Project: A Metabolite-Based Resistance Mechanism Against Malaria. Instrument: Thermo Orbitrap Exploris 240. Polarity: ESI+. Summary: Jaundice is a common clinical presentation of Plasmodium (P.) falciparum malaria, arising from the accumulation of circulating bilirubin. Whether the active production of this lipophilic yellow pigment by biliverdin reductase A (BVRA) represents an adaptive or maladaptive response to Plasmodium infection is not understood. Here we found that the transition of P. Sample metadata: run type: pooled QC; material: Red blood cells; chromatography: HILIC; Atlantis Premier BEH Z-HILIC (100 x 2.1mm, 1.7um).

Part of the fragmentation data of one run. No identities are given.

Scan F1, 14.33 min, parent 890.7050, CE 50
(767.4395,100)
(654.3547,77)
(553.3101,44)
(866.5027,40)
(772.4202,38)
(768.4481,35)
(880.4854,33)
(467.1872,32)
(655.3594,32)
(820.4810,30)
(445.2095,28)
(466.2786,28)
(637.3165,27)
(528.2467,27)
(772.9279,25)
(795.4112,24)
(656.3701,24)
(546.2598,24)
(750.4338,24)
(857.4512,23)
(854.4462,23)
(476.2620,22)

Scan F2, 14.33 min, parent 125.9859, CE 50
(84.9596,100)
(108.0443,93)
(80.0186,47)
(84.8808,47)

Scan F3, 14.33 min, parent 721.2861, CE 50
(480.0151,100)
(507.6202,93)

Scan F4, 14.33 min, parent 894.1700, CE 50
(410.7470,100)
(877.2150,88)
(755.8887,81)

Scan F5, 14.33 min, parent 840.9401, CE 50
(654.3572,100)
(767.4497,66)
(772.4269,45)
(820.4843,40)
(637.3391,35)
(546.2624,32)
(768.4439,29)
(553.3120,29)
(655.3588,28)
(772.9243,26)
(412.2218,25)
(524.2479,25)
(774.9415,25)
(587.3033,24)
(467.1865,23)
(600.3062,22)
(554.2803,22)
(497.2157,21)
(445.2161,20)
(400.1637,20)
(441.1961,20)
(527.8025,19)

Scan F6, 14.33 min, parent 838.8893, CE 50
(110.0715,100)
(120.0807,78)
(177.8240,62)
(103.0564,54)
(470.8575,49)

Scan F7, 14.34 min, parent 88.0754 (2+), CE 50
(88.0754,100)
(70.0650,43)
(43.0179,21)
(64.9450,8)
(41.0401,8)
(174.7637,7)
(42.0336,7)
(144.4191,7)
(66.3453,7)

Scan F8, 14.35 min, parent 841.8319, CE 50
(654.3585,100)
(767.4425,62)
(467.1886,53)
(524.2451,51)
(831.4738,45)
(768.4171,44)
(655.3600,41)
(553.3176,40)
(637.3325,36)
(814.0093,35)
(400.1614,34)
(726.3699,32)
(494.2690,31)
(497.2189,30)

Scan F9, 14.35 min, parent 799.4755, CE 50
(414.3541,100)

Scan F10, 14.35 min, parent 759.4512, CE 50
(431.5143,100)

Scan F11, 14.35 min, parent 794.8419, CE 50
(306.2147,100)
(86.0412,86)
(314.5179,86)
(225.5827,83)
(340.0150,77)
(191.4151,75)

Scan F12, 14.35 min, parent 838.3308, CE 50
(110.0716,100)
(366.5738,85)
(402.4191,76)
(248.6599,74)
(116.5276,65)
(391.1510,64)
(100.5050,63)

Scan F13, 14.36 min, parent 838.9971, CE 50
(110.0714,100)
(377.2245,42)
(434.2048,38)
(136.0766,36)
(269.9274,34)

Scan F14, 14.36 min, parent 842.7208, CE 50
(716.5140,100)

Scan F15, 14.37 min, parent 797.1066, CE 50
(654.3586,100)
(767.4421,100)
(553.3107,37)
(656.3798,35)
(445.2020,32)
(768.4592,32)
(655.3669,29)
(772.4406,27)
(441.1936,27)
(623.6012,27)
(612.3690,27)
(593.3408,27)
(637.3497,26)
(494.2612,26)
(704.3934,26)
(524.2441,24)
(479.2810,22)

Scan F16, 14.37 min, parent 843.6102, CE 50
(473.3159,100)

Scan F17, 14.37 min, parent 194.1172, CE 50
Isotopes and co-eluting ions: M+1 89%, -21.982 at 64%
(135.0441,100)
(194.1179,52)
(58.0653,26)
(159.0091,11)
(94.0852,11)

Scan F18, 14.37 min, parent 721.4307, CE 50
(644.5952,100)
(591.1713,65)

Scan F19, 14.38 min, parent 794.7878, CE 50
(662.2092,100)
(177.4684,88)
(765.8115,86)
(110.0719,79)

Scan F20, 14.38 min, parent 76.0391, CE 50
(76.0393,100)
(51.9291,71)

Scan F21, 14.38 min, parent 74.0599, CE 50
(46.0651,100)
(74.0604,7)

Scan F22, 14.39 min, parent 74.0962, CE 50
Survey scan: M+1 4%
(74.0964,100)
(46.0650,10)

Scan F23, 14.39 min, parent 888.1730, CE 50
(110.0712,100)
(721.3693,42)
(120.0799,41)
(193.9157,32)

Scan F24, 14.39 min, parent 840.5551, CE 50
(833.1747,100)
(767.4421,99)
(654.3576,91)
(408.2271,65)
(425.2169,62)
(512.6279,61)

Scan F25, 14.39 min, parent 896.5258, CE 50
(829.5632,100)
(889.4282,95)
(743.2910,92)
(524.8897,92)
(680.4248,92)
(501.8834,89)
(844.5310,89)
(881.5005,88)
(829.9260,88)
(621.9625,87)
(791.4788,87)
(678.5656,85)
(565.6170,85)
(520.2771,81)
(784.2999,81)
(682.5510,78)

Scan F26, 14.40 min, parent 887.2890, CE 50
(110.0715,100)
(769.3293,40)
(120.0806,39)
(129.1028,37)

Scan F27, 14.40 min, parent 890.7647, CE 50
(767.4446,100)
(654.3525,65)
(866.5113,50)
(553.3113,49)
(768.4509,31)
(637.3326,30)
(726.3882,30)
(749.4492,26)
(820.4887,26)
(467.1886,26)
(524.2513,24)
(708.3616,22)
(831.1365,21)
(808.4346,20)
(829.4657,20)
(813.4211,20)
(884.7680,19)
(466.2743,19)
(656.3745,19)
(772.4220,19)
(497.2176,18)
(655.3583,18)

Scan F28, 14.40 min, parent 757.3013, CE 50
(654.3593,100)
(723.4265,74)
(708.3462,72)
(662.1017,70)

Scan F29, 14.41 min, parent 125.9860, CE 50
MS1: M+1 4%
(84.9598,100)
(108.0445,70)
(89.0839,41)

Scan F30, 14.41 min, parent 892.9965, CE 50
(888.6866,100)
(469.2686,80)
(727.6085,79)

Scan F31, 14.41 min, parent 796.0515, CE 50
(110.0715,100)
(84.0805,58)
(86.0962,36)
(120.0807,35)
(659.8895,33)
(129.1024,26)
(316.6916,26)

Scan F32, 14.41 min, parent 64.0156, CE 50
(46.1516,100)

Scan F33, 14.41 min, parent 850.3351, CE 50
(490.3306,100)
(713.8785,95)
(638.2948,84)
(501.3464,82)
(786.6251,82)
(620.8699,82)
(708.4135,80)
(402.6315,79)
(569.9833,79)
(548.4627,79)
(467.0016,78)
(435.4346,78)
(462.7224,75)
(706.1284,74)
(483.6148,73)
(661.3680,70)
(640.1511,69)
(544.4763,67)

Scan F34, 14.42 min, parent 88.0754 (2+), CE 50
(88.0756,100)
(70.0651,46)
(43.0178,12)
(50.3151,10)
(71.0491,9)
(57.0455,9)
(44.5561,9)
(48.2787,8)

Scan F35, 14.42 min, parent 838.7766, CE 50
(110.0716,100)
(129.1023,28)
(362.8018,27)
(119.0824,26)

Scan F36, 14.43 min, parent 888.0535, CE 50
(493.5390,100)
(468.7056,100)

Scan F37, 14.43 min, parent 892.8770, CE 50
(654.3592,100)
(807.0855,69)
(829.4355,67)
(815.0541,62)

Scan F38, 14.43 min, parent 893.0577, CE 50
(826.1090,100)
(830.8097,94)
(873.8196,88)
(687.4170,86)
(532.6766,85)
(786.3873,84)
(815.4520,83)
(441.6186,83)
(554.2797,83)
(457.9064,81)
(483.0978,81)
(471.7935,80)
(425.9125,78)
(754.5627,77)
(794.3156,77)
(597.8989,75)
(408.3886,73)
(597.7629,72)

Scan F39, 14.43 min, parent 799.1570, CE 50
(489.9880,100)

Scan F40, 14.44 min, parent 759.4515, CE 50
(756.5786,100)
(717.9562,81)

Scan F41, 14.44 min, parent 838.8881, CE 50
(110.0713,100)
(120.0808,53)
(129.1027,40)
(254.3893,35)
(126.3996,34)

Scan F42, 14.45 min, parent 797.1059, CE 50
(654.3602,100)
(767.4487,81)
(749.4373,53)
(553.3110,51)
(772.4304,47)
(538.2219,45)
(637.3186,43)
(656.3821,35)
(655.3548,34)
(467.1920,34)
(405.2217,32)
(524.2471,31)
(793.4191,29)
(536.2831,27)
(693.3821,25)
(769.4652,25)
(621.3457,25)
(466.2765,24)
(441.1945,24)
(484.2852,24)
(554.3060,23)

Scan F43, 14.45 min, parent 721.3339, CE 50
(719.3351,100)
(653.5809,67)

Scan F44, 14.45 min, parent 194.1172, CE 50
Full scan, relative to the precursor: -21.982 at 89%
(135.0440,100)
(194.1169,67)
(58.0651,30)
(107.0492,19)
(182.8787,17)

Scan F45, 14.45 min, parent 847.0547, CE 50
(587.2797,100)

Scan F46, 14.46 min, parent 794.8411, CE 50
(336.8879,100)
(356.6926,90)
(407.3178,88)
(281.0027,84)

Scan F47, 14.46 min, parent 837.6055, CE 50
(110.0714,100)
(93.7008,60)
(113.4743,54)
(267.9200,50)
(166.0802,49)

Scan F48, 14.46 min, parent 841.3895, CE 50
(767.4366,100)
(654.3638,63)
(749.4440,44)
(768.4466,33)
(467.1885,32)
(760.4091,32)
(553.3087,30)
(524.2505,30)
(728.9099,26)
(449.2561,24)
(656.3557,24)
(750.4396,23)
(479.2759,22)
(763.4028,22)
(667.3624,22)
(477.2510,21)
(637.3270,21)
(693.3933,21)
(623.3381,20)
(655.3702,19)
(727.3937,19)
(528.2488,19)

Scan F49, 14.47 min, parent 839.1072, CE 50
(110.0716,100)
(586.9608,47)
(206.2719,45)
(94.4474,42)
(127.7505,41)
(341.4525,40)

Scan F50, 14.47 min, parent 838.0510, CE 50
(228.4208,100)
(149.5662,74)
(110.0620,68)
(244.7248,66)
(103.4465,65)

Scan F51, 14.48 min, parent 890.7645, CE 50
(654.3583,100)
(767.4415,81)
(866.5145,60)
(768.4466,44)
(553.3078,36)
(554.2805,32)
(546.2591,32)
(637.3279,31)
(749.4434,29)
(814.4153,28)
(621.3473,28)
(655.3660,26)
(772.4241,25)
(484.2874,24)
(445.2064,24)
(820.4847,23)
(839.4417,22)
(813.4252,22)
(791.4094,22)
(750.4333,21)
(453.2130,20)
(441.1935,20)

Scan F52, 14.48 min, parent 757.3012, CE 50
(654.3597,100)

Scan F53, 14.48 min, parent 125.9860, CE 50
(108.0448,100)
(84.9600,58)
(117.0428,32)

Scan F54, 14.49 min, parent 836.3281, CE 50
(110.0714,100)
(285.9011,49)
(493.3500,43)
(677.1385,41)
(769.4642,37)

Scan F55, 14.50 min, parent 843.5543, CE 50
(640.9388,100)
(821.5164,92)
(797.4252,89)
(496.0070,81)
(439.8448,74)

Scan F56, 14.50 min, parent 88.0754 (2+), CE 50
(88.0756,100)
(70.0652,58)
(43.0178,25)
(71.0493,11)
(52.5991,10)
(95.2657,9)
(160.0595,9)
(175.8976,8)
(91.3633,8)
(89.7191,7)

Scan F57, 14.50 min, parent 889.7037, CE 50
(878.5505,100)
(741.6702,96)
(410.3184,93)
(872.7881,91)
(481.3249,85)
(461.1351,82)
(651.1268,81)
(840.1633,80)
(568.2720,80)
(596.9973,72)
(450.1319,71)
(798.0339,71)
(449.7068,69)
(443.9809,66)
(493.4832,64)
(435.0333,62)

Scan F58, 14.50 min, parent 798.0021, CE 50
(1116.9194,100)
(1054.5968,98)
(1500.9110,95)

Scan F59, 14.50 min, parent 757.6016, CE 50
(654.3535,100)
(604.3179,91)
(739.4266,90)
(567.3459,88)
(467.1851,84)
(456.7441,77)

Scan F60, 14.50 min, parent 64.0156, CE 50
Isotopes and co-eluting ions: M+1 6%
(40.2803,100)

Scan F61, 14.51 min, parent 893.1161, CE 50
(487.7276,100)

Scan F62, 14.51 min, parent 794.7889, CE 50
(138.9531,100)
(555.9385,90)
(216.1380,86)
(254.7117,82)
(247.0058,79)
(325.9192,79)
(543.3505,79)

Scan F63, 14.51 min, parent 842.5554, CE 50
(842.5640,100)
(490.5363,52)
(537.3670,41)
